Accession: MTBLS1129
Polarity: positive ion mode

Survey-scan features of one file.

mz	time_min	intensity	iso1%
424.194	2.16	6.5e3	45
461.251	2.16	5.3e3	-
406.201	2.16	5.1e3	37
128.019	2.16	2.0e4	-
347.851	2.16	7.3e3	66
450.265	2.16	5.3e3	52
201.123	2.16	4.4e3	-
257.975	2.18	1.1e4	-
202.014	2.18	6.1e3	-
506.459	2.18	4.3e3	-
275.104	2.18	5.7e3	-
315.045	2.19	1.1e4	-
118.122	2.19	6.2e3	-
317.042	2.19	5.9e3	-
243.133	2.19	4.1e3	-
139.018	2.19	1.3e4	-
253.124	2.19	1.3e4	-
408.884	2.19	1.0e4	68
70.013	2.19	5.5e3	-
207.111	2.20	1.1e4	-
289.153	2.20	5.9e3	17
257.979	2.22	1.1e4	-
316.147	2.22	1.5e4	-
334.160	2.22	1.2e4	16
337.131	2.22	7.4e3	-
417.244	2.23	4.3e4	18
297.169	2.23	4.1e4	33
593.329	2.23	7.7e3	30
446.260	2.23	5.3e3	-
517.261	2.23	2.0e4	23
384.184	2.23	1.8e4	33
729.412	2.23	1.6e4	33
256.459	2.23	5.1e3	-
430.703	2.24	6.8e3	46
630.347	2.24	6.7e3	31
472.757	2.24	6.6e3	49
356.206	2.24	4.5e3	42
302.195	2.24	3.0e4	14
485.358	2.24	2.7e4	21
621.760	2.25	7.6e3	59
588.788	2.25	4.4e3	64
610.770	2.25	4.1e3	60
244.050	2.26	5.1e3	-
226.037	2.26	4.9e3	-
391.228	2.26	3.2e4	62
185.022	2.26	1.3e4	-
586.842	2.26	4.6e3	-
266.648	2.27	6.3e3	-
532.287	2.27	4.9e3	-
229.155	2.27	8.8e3	-
296.134	2.27	8.1e3	-
476.756	2.28	1.1e4	50
318.175	2.28	8.0e3	47
272.936	2.28	6.5e3	-
218.151	2.28	5.2e3	-
239.966	2.28	7.3e3	-
272.933	2.28	6.4e3	-
181.071	2.29	5.0e3	-
500.923	2.29	4.5e3	68
340.684	2.30	9.1e3	-
277.107	2.30	5.1e3	-
446.262	2.30	4.9e3	29
298.097	2.30	4.3e4	12
239.149	2.30	1.7e4	-
136.062	2.30	1.2e4	-
262.136	2.30	1.1e4	-
277.103	2.30	4.8e3	-
341.186	2.31	8.3e3	-
320.080	2.31	6.3e3	16
142.976	2.31	1.4e4	-
375.188	2.32	6.7e3	-
243.682	2.33	4.2e3	-
243.184	2.33	1.7e4	-
229.155	2.33	9.6e3	-
346.223	2.33	8.4e3	-
348.176	2.33	7.3e3	18
276.181	2.33	4.7e3	-
485.359	2.34	3.7e4	25
148.112	2.34	9.8e3	-
170.060	2.34	4.9e4	9
188.318	2.34	3.8e4	-
289.049	2.34	3.2e4	-
159.092	2.34	3.1e4	-
143.073	2.34	3.1e4	-
132.081	2.34	2.6e4	10
117.058	2.34	2.6e4	-
115.055	2.34	2.3e4	-
227.078	2.34	2.2e4	12
130.064	2.34	1.7e4	12
142.065	2.34	1.5e4	-
447.135	2.34	1.4e4	21
243.044	2.34	1.3e4	-
306.039	2.34	1.2e4	12
373.001	2.34	1.1e4	16
622.327	2.34	1.0e4	10
145.084	2.34	9.6e3	-
302.081	2.34	9.1e3	-
284.071	2.34	8.6e3	-
622.075	2.34	8.0e3	94
178.134	2.34	7.6e3	13
160.077	2.34	7.1e3	-
273.071	2.34	5.1e3	-
498.064	2.34	5.1e3	-
290.057	2.34	4.8e3	-
341.013	2.34	4.6e3	-
391.010	2.34	4.4e3	-
261.143	2.35	7.3e3	-
416.250	2.35	6.4e3	44
590.313	2.36	8.7e3	37
590.061	2.36	5.7e3	86
708.361	2.37	9.4e3	-
708.106	2.37	6.3e3	110
566.890	2.37	6.0e3	-
566.689	2.37	4.6e3	-
734.301	2.38	2.2e4	30
386.629	2.38	1.7e4	33
577.260	2.38	2.7e4	25
441.331	2.38	7.4e3	24
475.502	2.38	5.9e3	-
221.169	2.38	4.7e3	28
475.255	2.39	7.0e3	53
475.506	2.39	5.8e3	-
633.334	2.39	5.5e3	96
281.113	2.39	1.0e4	13
400.971	2.39	4.9e3	51
682.040	2.39	4.8e3	103
401.220	2.39	4.6e3	-
534.291	2.40	9.4e3	84
437.261	2.40	2.9e4	41
692.043	2.40	5.6e3	100
448.252	2.40	5.3e3	-
459.242	2.40	4.5e3	46
197.172	2.41	1.0e4	-
239.969	2.42	7.6e3	-
590.302	2.42	4.2e3	38
261.143	2.42	2.5e4	8
442.557	2.42	1.8e4	69
236.073	2.42	4.2e3	-
384.772	2.43	7.4e3	48
547.621	2.43	6.7e3	-
378.630	2.43	4.2e3	-
272.933	2.44	7.3e3	-
283.175	2.44	2.7e4	-
475.917	2.44	4.6e3	71
321.129	2.44	4.2e3	-
686.317	2.45	1.3e4	-
362.635	2.45	6.1e3	-
155.155	2.45	2.2e4	9
316.212	2.46	2.5e4	16
169.046	2.46	6.5e3	-
434.872	2.47	7.7e3	67
547.953	2.47	6.6e3	84
651.806	2.48	5.7e3	70
506.522	2.48	4.8e3	-
470.721	2.48	4.3e3	-
687.324	2.48	7.9e3	53
461.248	2.48	5.5e3	73
506.270	2.48	4.2e3	69
458.553	2.49	1.3e4	69
301.119	2.49	1.3e4	14
471.201	2.49	5.6e3	76
477.558	2.49	9.2e3	73
384.772	2.50	8.7e3	44
760.883	2.50	1.1e4	80
520.243	2.50	1.1e4	75
174.021	2.50	9.0e3	-
779.854	2.50	5.6e3	80
505.266	2.50	4.6e3	62
522.288	2.50	4.2e3	53
298.045	2.52	5.1e4	-
316.055	2.52	2.0e4	-
318.877	2.52	9.6e3	-
280.099	2.52	7.4e3	-
151.035	2.52	6.8e3	-
231.908	2.52	6.7e3	-
120.081	2.52	6.7e3	-
88.022	2.52	6.0e3	-
100.113	2.52	5.3e3	-
269.126	2.52	1.4e4	-
585.374	2.53	1.2e4	-
407.219	2.53	8.4e3	-
392.676	2.53	2.0e4	36
765.369	2.54	4.4e4	80
523.234	2.54	3.1e4	76
392.927	2.54	1.7e4	-
784.344	2.54	9.6e3	81
239.966	2.54	8.1e3	-
535.882	2.54	7.6e3	81
517.908	2.54	6.9e3	92
776.359	2.54	4.8e3	94
402.163	2.54	4.2e3	46
295.128	2.54	8.3e3	21
396.872	2.55	2.3e4	61
594.804	2.55	8.4e3	68
820.902	2.55	5.2e3	69
130.158	2.56	8.5e3	-
349.184	2.56	5.5e4	12
327.200	2.56	3.2e4	-
344.227	2.56	2.3e4	14
272.936	2.56	7.4e3	-
